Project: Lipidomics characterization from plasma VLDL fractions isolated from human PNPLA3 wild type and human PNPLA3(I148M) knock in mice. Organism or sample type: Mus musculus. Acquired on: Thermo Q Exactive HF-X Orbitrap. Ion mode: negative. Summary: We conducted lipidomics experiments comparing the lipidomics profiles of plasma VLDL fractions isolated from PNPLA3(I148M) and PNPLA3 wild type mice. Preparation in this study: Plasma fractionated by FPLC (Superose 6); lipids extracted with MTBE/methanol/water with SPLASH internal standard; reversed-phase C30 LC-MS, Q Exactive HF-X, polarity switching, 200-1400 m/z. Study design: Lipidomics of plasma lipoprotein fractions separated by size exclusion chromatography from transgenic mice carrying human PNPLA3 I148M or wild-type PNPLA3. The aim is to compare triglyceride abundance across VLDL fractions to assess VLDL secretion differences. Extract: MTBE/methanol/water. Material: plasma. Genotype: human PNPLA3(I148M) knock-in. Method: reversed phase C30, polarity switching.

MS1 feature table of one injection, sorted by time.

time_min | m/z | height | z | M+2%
4.76 | 480.3102 | 1.5e5 | - | -
4.77 | 494.8531 | 7.5e4 | - | -
4.79 | 346.9974 | 8.4e4 | - | -
4.80 | 249.0092 | 1.8e5 | - | -
4.82 | 250.9806 | 7.1e4 | - | -
4.85 | 248.9447 | 2.6e5 | - | -
4.86 | 249.1166 | 7.6e4 | - | -
4.89 | 249.0062 | 2.3e5 | - | -
4.89 | 248.9496 | 2.1e5 | - | -
4.89 | 224.8785 | 1.3e5 | - | -
4.91 | 623.8649 | 1.2e5 | - | -
4.91 | 359.1082 | 1.0e5 | - | -
4.92 | 704.3382 | 1.6e5 | - | -
4.92 | 690.7840 | 8.7e4 | - | -
4.92 | 772.3262 | 8.3e4 | - | -
4.92 | 666.8447 | 7.8e4 | - | -
4.92 | 347.8760 | 7.5e4 | - | -
4.92 | 267.0680 | 6.9e4 | - | -
4.94 | 312.0428 | 2.1e5 | - | -
4.94 | 634.8805 | 1.2e5 | - | -
4.94 | 558.3339 | 1.0e5 | - | -
4.94 | 651.3748 | 1.0e5 | - | -
4.94 | 636.8775 | 9.6e4 | - | -
4.95 | 265.0714 | 2.2e5 | - | -
4.95 | 272.0506 | 1.1e5 | - | -
4.95 | 1091.7255 | 1.0e5 | 1 | -
4.95 | 670.8390 | 8.9e4 | - | -
4.95 | 248.8311 | 8.4e4 | - | -
4.95 | 443.1514 | 7.0e4 | - | -
4.95 | 698.3209 | 6.9e4 | - | -
4.96 | 568.1204 | 7.1e4 | - | -
4.98 | 316.0960 | 1.4e5 | - | -
4.98 | 244.0554 | 1.2e5 | - | -
4.98 | 251.0916 | 8.1e4 | - | -
4.99 | 371.1189 | 1.8e5 | - | -
4.99 | 610.8432 | 1.6e5 | - | -
4.99 | 372.1140 | 1.1e5 | - | -
4.99 | 343.1240 | 1.0e5 | - | -
4.99 | 299.0978 | 9.6e4 | - | -
5.01 | 540.9238 | 1.6e5 | - | -
5.01 | 383.0801 | 1.5e5 | - | -
5.01 | 658.8199 | 1.4e5 | - | -
5.01 | 602.8541 | 1.3e5 | - | -
5.01 | 212.9789 | 1.0e5 | - | -
5.01 | 369.1032 | 8.9e4 | - | -
5.01 | 598.9217 | 8.4e4 | - | -
5.01 | 262.9895 | 7.7e4 | - | -
5.01 | 346.8598 | 7.2e4 | - | -
5.01 | 650.8319 | 7.1e4 | - | -
5.02 | 249.9639 | 1.2e5 | - | -
5.02 | 585.9095 | 1.0e5 | - | -
5.02 | 460.8922 | 8.2e4 | - | -
5.02 | 248.9326 | 7.5e4 | - | -
5.04 | 654.8259 | 2.5e5 | - | -
5.04 | 456.8978 | 1.1e5 | - | -
5.04 | 548.8829 | 8.2e4 | - | -
5.05 | 550.8806 | 1.9e5 | - | -
5.05 | 616.8703 | 1.5e5 | - | -
5.05 | 514.9218 | 1.1e5 | - | -
5.05 | 480.9608 | 9.2e4 | - | -
5.05 | 644.8045 | 8.5e4 | - | -
5.05 | 472.9110 | 7.9e4 | - | -
5.05 | 844.9486 | 7.5e4 | - | -
5.05 | 248.7296 | 7.4e4 | - | -
5.07 | 608.8463 | 2.9e5 | 1 | -
5.07 | 538.9264 | 2.8e5 | 1 | -
5.07 | 552.9427 | 2.3e5 | - | -
5.07 | 506.8968 | 2.2e5 | 1 | 38
5.07 | 550.9454 | 2.0e5 | - | -
5.07 | 640.8104 | 1.7e5 | - | -
5.07 | 482.9578 | 1.5e5 | - | -
5.07 | 668.8424 | 1.0e5 | - | -
5.07 | 229.0080 | 7.3e4 | - | -
5.08 | 604.8517 | 3.2e5 | 1 | -
5.08 | 568.8929 | 1.9e5 | - | -
5.08 | 534.9319 | 1.5e5 | - | -
5.08 | 600.9193 | 1.3e5 | - | -
5.08 | 548.9483 | 1.1e5 | - | -
5.08 | 688.7873 | 1.0e5 | - | -
5.08 | 534.8672 | 7.6e4 | - | -
5.10 | 470.9392 | 2.5e5 | 1 | 45
5.10 | 624.8588 | 2.1e5 | - | -
5.10 | 652.8289 | 2.1e5 | - | -
5.10 | 582.9090 | 1.9e5 | - | -
5.10 | 279.2335 | 1.7e5 | - | -
5.10 | 638.8128 | 1.4e5 | - | -
5.10 | 576.8822 | 1.3e5 | - | -
5.10 | 506.8722 | 8.8e4 | - | -
5.10 | 588.8352 | 8.7e4 | - | -
5.10 | 486.9522 | 8.3e4 | - | -
5.10 | 490.8590 | 8.2e4 | - | -
5.10 | 532.9317 | 7.9e4 | - | -
5.10 | 504.8768 | 7.2e4 | - | -
5.10 | 584.8411 | 7.1e4 | - | -
5.11 | 536.9295 | 2.7e5 | - | -
5.11 | 656.8228 | 2.5e5 | 1 | -
5.11 | 642.8075 | 1.6e5 | - | -
5.11 | 554.9395 | 1.4e5 | - | -
5.11 | 632.8836 | 1.2e5 | - | -
5.11 | 590.8978 | 1.2e5 | - | -
5.11 | 458.8947 | 1.1e5 | - | -
5.11 | 619.8703 | 7.1e4 | - | -
5.13 | 212.8817 | 2.5e5 | - | -
5.13 | 257.9394 | 2.0e5 | - | -
5.13 | 273.0342 | 7.8e4 | - | -
5.13 | 396.8915 | 7.5e4 | - | -
5.14 | 249.9637 | 6.9e4 | - | -
5.16 | 249.0058 | 2.6e5 | - | -
5.16 | 248.9447 | 2.2e5 | - | -
5.17 | 362.8761 | 9.0e4 | - | -
5.17 | 334.0263 | 7.1e4 | - | -
5.23 | 224.8771 | 1.2e5 | - | -
5.28 | 249.0020 | 2.5e5 | - | -
5.28 | 273.0339 | 9.2e4 | - | -
5.28 | 248.8270 | 7.9e4 | - | -
5.29 | 257.9396 | 1.5e5 | - | -
5.31 | 248.9421 | 2.7e5 | - | -
5.32 | 452.9229 | 7.2e4 | - | -
5.49 | 346.9974 | 7.6e4 | - | -
5.58 | 249.0065 | 2.6e5 | - | -
5.58 | 248.9367 | 1.3e5 | - | -
5.58 | 219.0983 | 8.1e4 | - | -
5.70 | 582.3780 | 1.0e5 | - | -
5.71 | 250.1598 | 7.9e4 | - | -
5.74 | 224.8797 | 1.1e5 | - | -
5.77 | 257.9394 | 3.4e5 | - | -
5.77 | 207.9309 | 3.2e5 | - | -
5.77 | 233.9308 | 3.1e5 | - | -
5.77 | 232.9314 | 2.2e5 | - | -
5.77 | 236.9299 | 1.8e5 | - | -
5.77 | 303.9140 | 1.7e5 | - | -
5.77 | 362.8760 | 1.1e5 | - | -
5.79 | 210.8838 | 1.9e5 | - | -
5.79 | 212.8818 | 1.4e5 | - | -
5.85 | 248.9494 | 2.0e5 | - | -
5.86 | 353.9547 | 8.1e4 | - | -
5.91 | 210.8838 | 1.1e5 | - | -
5.91 | 248.8289 | 9.0e4 | - | -
5.92 | 207.9309 | 3.5e5 | - | -
5.92 | 242.1765 | 1.2e5 | - | -
5.94 | 248.9446 | 2.4e5 | - | -
5.97 | 554.3834 | 8.8e4 | - | -
6.07 | 248.9061 | 3.3e5 | - | -
6.07 | 248.8312 | 9.1e4 | - | -
6.07 | 230.9560 | 7.2e4 | - | -
6.09 | 272.0508 | 9.0e4 | - | -
6.10 | 248.9365 | 1.4e5 | - | -
6.10 | 464.3154 | 9.5e4 | - | -
6.13 | 480.9604 | 7.8e4 | - | -
6.15 | 514.8938 | 8.4e4 | - | -
6.21 | 224.8748 | 1.0e5 | - | -
6.22 | 466.3307 | 1.2e5 | - | -
6.25 | 248.9390 | 2.7e5 | - | -
6.25 | 248.9324 | 7.6e4 | - | -
6.27 | 219.0984 | 7.0e4 | - | -
6.33 | 224.8775 | 1.2e5 | - | -
6.34 | 229.0501 | 7.6e4 | - | -
6.37 | 250.1597 | 8.2e4 | - | -
6.39 | 210.8839 | 2.4e5 | - | -
6.39 | 303.9141 | 2.1e5 | - | -
6.39 | 250.9805 | 1.1e5 | - | -
6.39 | 362.8761 | 8.7e4 | - | -
6.40 | 257.9396 | 2.4e5 | - | -
6.40 | 233.9309 | 2.4e5 | - | -
6.40 | 348.8592 | 2.1e5 | - | -
6.40 | 236.9298 | 1.6e5 | - | -
6.40 | 227.0280 | 1.0e5 | - | -
6.40 | 225.9083 | 9.9e4 | - | -
6.40 | 230.9560 | 7.9e4 | - | -
6.42 | 248.9392 | 2.3e5 | - | -
6.48 | 249.0088 | 2.0e5 | - | -
6.48 | 248.7297 | 8.3e4 | - | -
6.49 | 688.7874 | 1.5e5 | - | -
6.49 | 424.8887 | 9.9e4 | - | -
6.51 | 600.9193 | 1.7e5 | - | -
6.51 | 575.8880 | 9.4e4 | - | -
6.51 | 502.9683 | 7.7e4 | - | -
6.52 | 642.8074 | 2.6e5 | - | -
6.52 | 658.8200 | 2.6e5 | - | -
6.52 | 636.8778 | 1.8e5 | - | -
6.52 | 650.8316 | 1.4e5 | - | -
6.52 | 690.7838 | 1.4e5 | - | -
6.52 | 510.8650 | 1.2e5 | - | -
6.52 | 208.0725 | 8.4e4 | - | -
6.52 | 488.8622 | 8.1e4 | - | -
6.52 | 582.8832 | 7.4e4 | - | -
6.52 | 514.8942 | 7.0e4 | - | -
6.54 | 514.9217 | 3.4e5 | 1 | -
6.54 | 552.9425 | 3.3e5 | - | -
6.54 | 624.8587 | 3.3e5 | - | -
6.54 | 472.9360 | 3.0e5 | - | -
6.54 | 556.8710 | 3.0e5 | - | -
6.54 | 550.9452 | 3.0e5 | - | -
6.54 | 458.8950 | 2.7e5 | - | -
6.54 | 460.8920 | 2.0e5 | - | -
6.54 | 554.9392 | 1.9e5 | - | -
6.54 | 590.8322 | 1.6e5 | - | -
6.54 | 434.9807 | 1.4e5 | - | -
6.54 | 253.1447 | 1.2e5 | - | -
6.54 | 670.8386 | 1.2e5 | - | -
